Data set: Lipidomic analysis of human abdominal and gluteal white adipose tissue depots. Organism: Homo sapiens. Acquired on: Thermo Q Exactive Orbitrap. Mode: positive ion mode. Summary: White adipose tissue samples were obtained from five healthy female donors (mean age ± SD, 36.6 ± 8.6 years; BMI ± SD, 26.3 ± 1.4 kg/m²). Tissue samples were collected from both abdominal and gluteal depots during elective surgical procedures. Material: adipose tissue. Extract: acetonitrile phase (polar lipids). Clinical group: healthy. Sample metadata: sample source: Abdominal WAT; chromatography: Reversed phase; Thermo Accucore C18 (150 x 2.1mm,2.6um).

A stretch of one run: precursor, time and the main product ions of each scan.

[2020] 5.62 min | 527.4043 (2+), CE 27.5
mass	rel. int.
89.0604	9999
133.0863	9384
177.1125	3423
149.1176	1841
85.1019	1688
87.0448	1481
164.9209	918
107.0708	816
96.9645	804
102.0681	775
117.0915	763
221.1388	729
97.1018	668
155.0994	609
124.0812	607
131.0706	583
73.0656	549
306.8528	547
73.0292	507
102.0918	482
283.1754	482
80.0552	470
83.0863	434
134.0896	407
327.2020	379
111.1174	337
135.1173	310
90.0637	301

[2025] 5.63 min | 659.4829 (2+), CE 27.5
mass	rel. int.
133.0863	9999
177.1124	4121
96.9635	2395
117.0916	1510
149.1176	1369
719.3431	762
131.0707	627
265.1653	612
700.3123	596
124.0810	593
102.0681	560
199.1255	537
146.0941	526
283.1745	520
121.1228	506
164.9209	505
946.6567	384
836.2471	364
97.1016	340
497.7110	337
275.0701	335
846.3102	334
155.0992	320
439.3239	316
107.0708	315
134.0898	315
228.7808	311
213.1427	311

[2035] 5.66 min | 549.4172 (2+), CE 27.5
mass	rel. int.
133.0863	9999
89.0604	9833
177.1126	3610
149.1176	1872
85.1019	1833
87.0448	1809
221.1387	1169
117.0915	1025
80.0551	825
97.1019	752
131.0707	726
96.9627	720
102.0680	684
107.0708	616
155.0995	575
549.4136	570
111.1173	546
121.1229	539
83.0863	500
283.1761	498
175.0970	427
124.0811	410
265.1650	396
146.0941	380
199.1257	363
95.0862	347
327.2019	300
130.0868	298

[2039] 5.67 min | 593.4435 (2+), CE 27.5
mass	rel. int.
89.0604	9999
133.0863	9789
177.1125	3615
87.0448	2274
457.1858	2062
149.1176	1979
85.1019	1627
117.0916	1197
221.1387	1004
124.0809	945
96.9644	853
97.1018	767
131.0707	690
90.9773	643
327.2274	538
83.0862	527
107.0708	526
175.0968	463
199.1254	446
111.1175	436
134.0897	396
265.1643	368
525.1716	351
155.0995	342
283.1754	309
146.0939	298
102.0680	283
115.0760	277

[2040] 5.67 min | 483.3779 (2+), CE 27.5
mass	rel. int.
89.0604	9999
133.0863	9936
177.1126	3125
71.0864	2264
85.1019	2036
149.1177	1864
357.1479	1708
90.9773	1421
87.0448	1014
283.1756	983
83.0862	803
102.0681	766
415.2787	750
97.1018	734
134.0897	733
135.1171	729
107.0708	624
288.9224	581
96.9648	580
125.0964	565
95.0862	524
221.1390	511
80.9485	500
113.0003	476
73.0656	475
483.3723	459
131.0707	438
73.0292	438

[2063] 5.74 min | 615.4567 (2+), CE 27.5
mass	rel. int.
133.0863	9999
89.0604	8471
177.1125	3425
615.4616	2120
87.0447	1979
149.1176	1337
85.1019	1227
117.0915	997
96.9621	942
221.1390	842
96.9657	831
124.0811	735
97.1018	729
343.1322	710
199.1257	644
164.9211	633
131.0707	610
134.0899	547
95.0862	472
111.1174	433
175.0972	427
102.0681	397
411.1199	379
228.8049	319
107.0708	308
178.1155	292
90.0636	286
920.6370	283

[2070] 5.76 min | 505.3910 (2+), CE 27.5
mass	rel. int.
89.0604	9999
133.0864	9184
177.1126	2990
232.9084	2319
149.1176	1944
71.0863	1883
85.1019	1710
87.0447	1377
300.8962	1334
164.9209	1219
216.9231	948
124.0812	878
221.1388	795
107.0709	784
117.0915	710
102.0682	682
348.1812	634
73.0656	581
80.0552	566
283.1757	560
131.0708	554
121.1228	538
102.0920	534
90.9774	515
97.1018	503
83.0862	453
226.9522	448
158.9645	432

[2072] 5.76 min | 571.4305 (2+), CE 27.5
mass	rel. int.
89.0604	9999
133.0863	8710
177.1126	3283
149.1177	1810
87.0448	1682
85.1019	1568
221.1390	1121
124.0812	793
164.9208	759
131.0707	730
97.1018	633
117.0914	617
102.0681	431
80.0551	426
199.1260	424
513.0942	408
83.0863	400
134.0898	388
96.9650	381
107.0708	364
111.1174	364
175.0969	338
121.1227	333
96.9620	326
146.0940	312
111.0731	299
159.1018	296
283.1763	292

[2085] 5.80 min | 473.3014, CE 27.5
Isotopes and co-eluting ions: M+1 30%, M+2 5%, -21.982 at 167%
mass	rel. int.
473.3014	9999
221.0189	5571
281.0765	177

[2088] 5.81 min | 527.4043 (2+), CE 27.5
mass	rel. int.
89.0604	9999
133.0863	9535
177.1125	3684
85.1018	1898
149.1174	1498
87.0446	1490
164.9209	1421
124.0811	968
117.0916	878
221.1388	826
107.0709	743
102.0681	666
97.1016	608
199.1259	577
159.0767	572
306.8517	565
102.0918	543
155.0992	541
131.0707	537
134.0897	411
83.0862	401
73.0655	385
111.1173	383
90.0637	381
121.1228	361
270.2803	350
327.2013	341
265.1645	326

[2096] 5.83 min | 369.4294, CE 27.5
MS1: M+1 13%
mass	rel. int.
369.4291	9999
327.0784	2920
164.9209	680
232.9083	249
80.9485	202
107.9674	176
328.0818	172
90.9773	161
324.3262	156
57.0707	122
95.0861	86
96.9626	76
109.1017	75
81.0706	71
96.9658	68
91.0548	67
83.0862	62
71.0863	60
111.1170	59

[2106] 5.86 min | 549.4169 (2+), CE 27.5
mass	rel. int.
89.0604	9999
133.0863	9374
177.1126	3518
85.1018	1810
87.0447	1793
149.1175	1742
97.1016	1154
549.4144	994
117.0915	825
96.9646	825
221.1387	659
124.0811	601
102.0681	582
131.0707	578
80.0552	553
111.1175	551
107.0708	548
199.1257	526
83.0862	436
355.2851	417
95.0861	361
155.0995	354
283.1754	353
265.1646	343
207.1413	334
226.9516	311
90.0638	309
327.2021	271

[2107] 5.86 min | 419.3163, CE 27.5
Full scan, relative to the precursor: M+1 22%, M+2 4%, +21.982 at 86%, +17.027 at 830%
mass	rel. int.
71.0863	9999
85.1019	4785
57.0708	4311
149.0237	4016
96.9641	1233
209.0813	1088
191.0707	893
201.1124	843
202.1162	701
164.9211	508
129.0552	474
167.0343	464
89.0604	421
123.1173	377
216.1240	308
90.9773	303
147.0654	273
133.0863	271
202.1078	239
69.0708	235
111.0449	229
59.0500	221
107.0710	206

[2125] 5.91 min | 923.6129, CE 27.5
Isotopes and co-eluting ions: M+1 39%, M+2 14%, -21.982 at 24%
mass	rel. int.
473.3014	9999
221.0189	1633
457.2310	256

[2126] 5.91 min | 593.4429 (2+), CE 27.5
mass	rel. int.
473.3012	9999
133.0863	9975
89.0604	9838
177.1125	3791
87.0447	2612
96.9656	2087
96.9621	1999
149.1175	1444
85.1018	1299
142.9388	1295
184.0739	1269
117.0914	1213
221.0191	1185
97.1016	1098
164.9209	1053
283.1753	847
95.0864	836
146.0940	827
124.0812	773
228.8313	749
109.1018	726
102.0680	666
327.2029	603
107.0709	551
309.8156	545
155.0995	520
852.4316	482
701.0729	476

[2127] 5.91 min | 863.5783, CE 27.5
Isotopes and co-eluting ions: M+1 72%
mass	rel. int.
473.3013	9999
413.2672	4699
221.0187	1683
301.1415	871
96.9649	258
89.0603	206

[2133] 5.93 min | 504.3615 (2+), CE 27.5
mass	rel. int.
347.1777	9999
340.3217	6083
232.9083	5800
102.0919	5722
300.8960	5048
403.2401	4792
407.2356	3357
123.1173	2822
585.3763	2096
202.1078	1950
463.2984	1869
283.2635	1422
81.0707	1378
89.0604	1371
133.0863	1205
341.3249	1158
284.1863	1081
291.1152	1016
164.9209	973
96.9655	936
459.3022	916
96.9620	808
184.1704	742
519.3607	676
368.8223	646
586.3796	619
824.6044	599
84.0815	573

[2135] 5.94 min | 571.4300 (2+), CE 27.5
mass	rel. int.
133.0863	9999
89.0604	9164
177.1125	3203
85.1019	1820
87.0448	1561
149.1174	1178
164.9207	944
117.0915	862
107.0707	726
96.9638	707
97.1017	599
134.0894	571
80.0551	563
155.0997	533
164.1044	517
221.1387	467
175.0969	431
102.0681	426
131.0707	421
83.0862	372
513.0966	360
836.5416	347
283.1751	340
121.1227	332
99.1173	329
199.1252	323
1028.1906	316
90.0636	314

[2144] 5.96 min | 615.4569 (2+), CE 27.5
mass	rel. int.
133.0863	9999
89.0604	9711
177.1125	4182
164.9209	3205
87.0447	1875
149.1176	1457
85.1019	1194
96.9640	1137
343.1318	905
199.1259	859
117.0915	825
411.1193	613
221.1395	606
131.0707	605
97.1017	579
134.0900	561
107.0709	526
102.0682	507
459.3911	395
155.0995	366
403.2635	361
175.9976	359
283.1754	357
309.1910	355
454.3119	352
442.9117	351
251.5010	351
580.3275	326

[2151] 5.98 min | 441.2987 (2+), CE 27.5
mass	rel. int.
441.2986	9999
315.1573	1130
334.7288	357
96.9631	350
102.0919	340
216.1234	312
482.3254	267
123.1173	215
501.3557	191
90.9772	185
284.6843	158
220.9350	147
71.0863	118
171.0058	117
81.0706	107
202.1079	90
189.0169	89
184.1333	85
184.1702	81
83.0862	74
585.3763	72
107.9672	68
89.0602	68
528.3311	68
485.2870	66
95.0861	65
135.0030	65
135.1171	63

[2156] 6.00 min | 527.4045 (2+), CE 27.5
mass	rel. int.
89.0604	9999
133.0863	8129
177.1126	3425
164.9209	2448
96.9630	1859
149.1177	1559
306.8527	1446
87.0447	1251
85.1019	1213
102.0919	837
107.0708	727
97.1018	655
90.0638	649
124.0811	643
121.1228	640
134.0896	628
83.0862	597
102.0681	586
155.0994	582
159.0769	576
221.1385	552
111.1174	523
117.0916	521
73.0292	520
357.1482	456
199.1256	436
135.1172	419
131.0706	398

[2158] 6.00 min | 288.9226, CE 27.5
mass	rel. int.
90.9773	9999
220.9350	1144
96.9649	351

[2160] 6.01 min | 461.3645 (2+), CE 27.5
mass	rel. int.
133.0863	9999
89.0604	9662
177.1124	3322
349.1840	2993
135.1173	2846
85.1019	1977
149.1175	1883
348.1813	1501
66.3574	1467
120.9877	1467
66.3552	1398
71.0863	1340
96.9629	1158
461.3618	1128
293.1215	979
191.1800	956
292.1188	951
409.2424	875
121.1017	859
83.0862	854
107.0707	828
164.9208	792
283.1757	751
87.0447	740
408.2380	711
311.2942	672
69.0707	543
66.3633	501

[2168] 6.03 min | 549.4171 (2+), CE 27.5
mass	rel. int.
89.0604	9999
133.0863	8632
177.1125	3967
149.1176	2002
87.0449	1863
85.1019	1442
96.9633	1278
131.0706	995
549.4141	916
221.1391	913
81.0705	862
155.0995	847
121.1019	843
117.0915	817
124.0811	757
97.1019	723
283.1760	637
135.1172	621
107.0707	596
83.0863	589
109.1017	541
218.9199	535
121.1225	514
216.9230	509
1059.3322	496
172.5871	493
377.2677	485
1030.7460	455

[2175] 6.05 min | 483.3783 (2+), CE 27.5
mass	rel. int.
89.0604	9999
133.0862	9657
177.1124	3742
357.1477	3022
149.1178	2080
71.0863	2013
135.1171	1813
199.0368	1778
85.1018	1440
283.1756	1100
288.9228	1079
87.0446	917
96.9633	898
107.0709	892
164.9211	856
220.9351	846
83.0863	779
90.9773	773
73.0655	757
95.0861	707
80.9486	676
97.1018	671
102.0682	583
221.1391	569
121.1016	559
199.1259	551
121.1227	517
80.0552	514

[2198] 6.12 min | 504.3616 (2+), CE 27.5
mass	rel. int.
347.1776	9999
102.0920	7216
232.9081	6288
340.3214	6103
300.8958	5829
96.9637	3816
403.2401	3625
123.1173	2920
407.2358	2871
89.0603	1877
202.1077	1723
463.2988	1699
164.9210	1692
341.3244	1493
585.3744	1477
283.2641	1412
284.1866	1198
459.3038	1132
291.1148	1006
133.0865	976
84.0815	961
96.9224	890
81.0706	861
586.3797	833
485.2863	740
368.8233	663
184.1700	646
454.3462	594

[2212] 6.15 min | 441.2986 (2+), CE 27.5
mass	rel. int.
441.2986	9999
315.1572	1044
482.3260	221
102.0919	211
334.7288	189
123.1173	186
501.3577	177
96.9625	170
220.9348	150
216.1236	150
171.0058	145
90.9772	137
189.0165	121
202.1084	89
284.6843	84
107.9672	76
391.7440	68
96.9659	67
105.0340	61
234.1783	61
83.0863	59
71.0864	58
158.9646	56
184.1699	54
95.0861	51
699.4110	50

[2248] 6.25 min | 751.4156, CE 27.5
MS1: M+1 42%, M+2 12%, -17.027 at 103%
mass	rel. int.
677.3420	9999
718.4171	6396
102.0919	2680
649.3474	2448
457.2312	1855
368.3528	1846
751.4147	879
441.2367	845
703.3941	821
678.3496	801
500.2505	712
675.3626	549
676.3768	517
733.4030	480
639.2891	437
514.2664	435
302.1970	407
637.2733	403
123.1174	353
399.1535	334
638.2800	304
661.3076	243
184.0735	216
695.3497	202
96.9650	201

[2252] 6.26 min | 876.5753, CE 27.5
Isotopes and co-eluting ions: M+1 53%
mass	rel. int.
259.1697	9999
584.3101	3066
528.2477	2444
380.1944	1564
159.0767	1100
362.1838	999
418.2473	969
96.9634	863
203.1070	856
219.1747	702
640.3725	609
436.2578	584
232.1824	553
176.1199	541
260.1778	410
307.1300	373
577.5195	328
133.0863	231
472.1835	223
184.0741	209
528.2096	203

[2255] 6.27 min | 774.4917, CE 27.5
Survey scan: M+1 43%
mass	rel. int.
184.0738	9999
219.1021	2279
259.1697	1711
163.0392	674
89.0604	508
86.0973	482
159.0766	435
96.9646	410
133.0862	330
125.0001	287
57.0707	282
396.1911	251

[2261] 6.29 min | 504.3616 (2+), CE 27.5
mass	rel. int.
347.1772	9999
232.9082	7074
102.0919	6913
340.3214	5883
300.8959	5620
403.2404	5073
407.2357	4045
202.1076	2668
123.1173	2467
463.2981	2047
291.1145	1966
164.9208	1888
96.9647	1405
341.3249	1343
89.0603	1202
133.0863	1127
283.2635	1107
585.3748	1071
284.1861	998
459.3033	960
368.8233	833
519.3606	778
96.9224	735
81.0705	716
71.0863	669
140.1435	653
368.8835	642
84.0815	641

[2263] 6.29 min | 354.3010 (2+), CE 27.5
mass	rel. int.
258.1705	9999
368.3529	6874
311.2949	6503
123.1173	6025
58.0660	5932
103.0759	4858
354.3008	4743
140.1437	2617
397.3068	1985
212.1648	1612
81.0706	1500
102.0919	1291
380.2798	1167
84.0814	1149
66.1168	1097
369.3564	1039
62.0609	1030
312.2980	862
568.4598	811
88.0762	750
59.0500	682
87.0447	567
259.1738	546
82.9456	467
95.0861	452
57.0707	431
441.3326	379
124.1205	359

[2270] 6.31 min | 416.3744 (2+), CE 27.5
mass	rel. int.
96.9626	9999
164.9206	7211
222.8800	5668
119.0860	5307
90.9773	4296
220.9350	3872
358.1512	3828
229.0003	3320
96.9659	3183
80.9486	2837
71.0863	2368
120.0892	2341
123.1171	2337
441.4292	2314
232.9083	2143
636.8139	1965
550.0924	1943
780.2504	1894
89.0603	1770
512.7930	1737
657.5469	1722
177.8631	1705
147.0651	1699
217.1365	1662
146.2024	1640
136.1790	1615
74.7542	1588
243.4017	1570

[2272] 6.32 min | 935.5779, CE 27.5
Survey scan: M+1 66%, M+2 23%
mass	rel. int.
716.4020	9999
674.3552	3689
701.3787	3103
632.3074	1078
659.3306	903
706.3447	785
673.3484	741
664.2974	417
528.3033	402
699.3981	338
96.9627	320
716.4673	319
416.1790	313
715.3929	297
498.2328	260
96.9656	243
631.2993	240
456.1875	211
748.3900	206
716.3356	200

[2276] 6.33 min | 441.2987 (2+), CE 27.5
mass	rel. int.
441.2987	9999
315.1573	813
334.7280	245
482.3250	242
96.9633	220
171.0056	174
380.3889	164
123.1173	147
501.3555	135
220.9348	121
102.0919	109
216.1236	97
90.9774	97
288.9223	88
119.0860	73
81.0706	72
284.6841	70
189.0163	66
202.1079	62
105.0340	61
585.3781	57
184.1705	56
83.0863	52
107.9673	51

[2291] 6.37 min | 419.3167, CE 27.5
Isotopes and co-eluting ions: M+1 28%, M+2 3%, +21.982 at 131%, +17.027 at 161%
mass	rel. int.
71.0864	9999
57.0708	5102
149.0237	4941
85.1019	4873
209.0814	1170
191.0706	839
167.0343	599
96.9627	424
164.9210	417
201.1127	302
202.1166	277
129.0551	243
102.0920	227
59.0500	207

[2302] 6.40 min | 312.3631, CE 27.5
mass	rel. int.
312.3630	9999
90.9774	583
96.9639	583
107.9673	549
158.9643	268
172.2061	210
164.9212	189
57.0707	181
71.0863	120

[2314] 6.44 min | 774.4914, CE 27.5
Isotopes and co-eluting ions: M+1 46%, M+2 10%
mass	rel. int.
184.0738	9999
219.1020	4470
259.1697	2676
163.0393	1316
159.0769	983
378.1808	442
86.0970	419
89.0603	383
57.0708	380
544.2426	343
396.1903	333
219.1747	274
96.9654	232
96.9622	221
683.4258	217
203.1072	201

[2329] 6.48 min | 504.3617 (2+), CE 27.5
mass	rel. int.
232.9083	9999
102.0919	7133
347.1775	5595
300.8958	4753
340.3214	3962
123.1172	2411
96.9641	1810
202.1082	1747
407.2358	1633
585.3757	1582
164.9211	1357
341.3246	1356
403.2405	1328
284.1866	1301
81.0706	1199
133.0864	1183
89.0603	1174
96.9224	984
586.3781	792
463.2983	776
313.2746	756
184.1701	751
283.2643	688
291.1153	590
368.8222	553
84.0817	505
385.2696	499
823.6028	485

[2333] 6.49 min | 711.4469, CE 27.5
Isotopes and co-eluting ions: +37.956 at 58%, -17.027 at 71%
mass	rel. int.
259.1698	9999
203.1073	371
159.0766	355
260.1732	341
371.1638	206

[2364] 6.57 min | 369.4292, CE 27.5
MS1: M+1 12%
mass	rel. int.
369.4293	9999
327.0787	3884
164.9209	832
80.9487	378
232.9084	322
96.9643	321
107.9674	276
57.0708	183
90.9774	182
324.3268	167
328.0823	163
81.0706	138
123.1173	82
95.0861	82
83.0862	80

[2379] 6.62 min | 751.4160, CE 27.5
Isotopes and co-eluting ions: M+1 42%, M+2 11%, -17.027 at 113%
mass	rel. int.
677.3420	9999
718.4174	6406
368.3531	3069
649.3477	2505
457.2323	2199
102.0919	1717
500.2521	954
703.3921	937
678.3492	721
441.2378	695
514.2665	643
751.4139	640
184.1703	637
96.9652	576
639.2884	539
638.2816	460
302.1962	432
532.2401	422
184.0739	417
311.2957	413
96.9619	398
637.2733	382
399.1532	366
676.3766	364
675.3611	358
651.5331	351
676.3264	342
733.4017	323

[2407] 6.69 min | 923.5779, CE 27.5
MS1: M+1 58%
mass	rel. int.
923.5771	9999
867.5143	5961
457.2319	3581
514.2660	792
441.2367	580
513.2584	478
866.5079	392
811.4528	243
96.9645	205
546.2565	205
499.2424	156
471.2121	149
253.0797	134
237.0851	126
472.2191	120

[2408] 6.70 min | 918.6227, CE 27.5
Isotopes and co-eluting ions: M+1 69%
mass	rel. int.
159.0768	9999
325.1399	5165
307.1294	3877
363.1920	1376
297.1492	511
141.0661	446
177.0873	331
255.1382	266
72.0451	235
353.2117	234

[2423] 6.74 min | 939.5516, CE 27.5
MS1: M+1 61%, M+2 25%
mass	rel. int.
939.5510	9999
473.2066	865
883.4883	585
96.9630	489
530.2402	224
562.2300	199
393.9543	137
387.1255	132
394.7822	128
595.9556	128
903.0021	126
337.3129	123
916.9111	120
902.1395	115
340.3573	114
140.9608	111
314.3042	110
113.9348	109
182.2295	107
139.8965	105
179.9282	104
122.9353	103
86.8880	101
94.9526	100
107.0788	97

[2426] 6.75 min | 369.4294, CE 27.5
mass	rel. int.
369.4292	9999
327.0787	4763
164.9209	1432
232.9086	779
80.9486	478
107.9675	343
324.3267	251
90.9773	231
96.9625	226
328.0814	163
123.1171	151
81.0707	120
57.0707	117
96.9659	117
95.0863	106
233.0366	104

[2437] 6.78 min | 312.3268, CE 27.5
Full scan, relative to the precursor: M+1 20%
mass	rel. int.
312.3267	9999
90.9773	226
107.9673	216
96.9647	187
172.2063	84
57.0708	81
158.9645	72
91.0548	63
164.9208	59

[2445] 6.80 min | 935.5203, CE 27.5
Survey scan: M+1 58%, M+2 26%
mass	rel. int.
935.5199	9999
96.9631	905
103.9465	432
716.4010	421
103.9436	338
674.3552	320
912.9272	319
712.9486	314
642.8381	289
611.2463	286
507.0764	273
442.0616	272
199.9698	261
86.9234	261
223.2205	256
208.8903	254
385.9925	246
183.2273	244
196.1314	232
109.8630	226
72.1004	216

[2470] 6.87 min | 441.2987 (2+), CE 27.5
mass	rel. int.
441.2984	9999
380.3894	4008
315.1575	673
102.0920	296
334.7284	270
66.0684	262
90.9772	252
66.0704	242
216.1235	225
123.1172	208
220.9348	199
96.9631	196
482.3253	188
171.0055	157
105.0340	156
202.1078	147
501.3568	143
288.9230	133
284.6838	118
119.0859	103
391.7444	99
107.9672	95
159.0657	95
81.0705	87
585.3761	85
373.1205	83
164.9203	81
158.9648	80

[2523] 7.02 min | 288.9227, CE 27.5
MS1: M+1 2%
mass	rel. int.
90.9773	9999
220.9350	1227
96.9633	277

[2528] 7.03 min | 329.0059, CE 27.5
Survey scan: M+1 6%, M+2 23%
mass	rel. int.
98.9847	9999
159.0421	3425
107.9673	1136
174.9927	1080
84.0816	593
129.0185	491
57.0707	431
96.9630	363
176.9894	349
235.0499	248
80.9485	238
90.9772	236
185.0813	209
184.2064	204
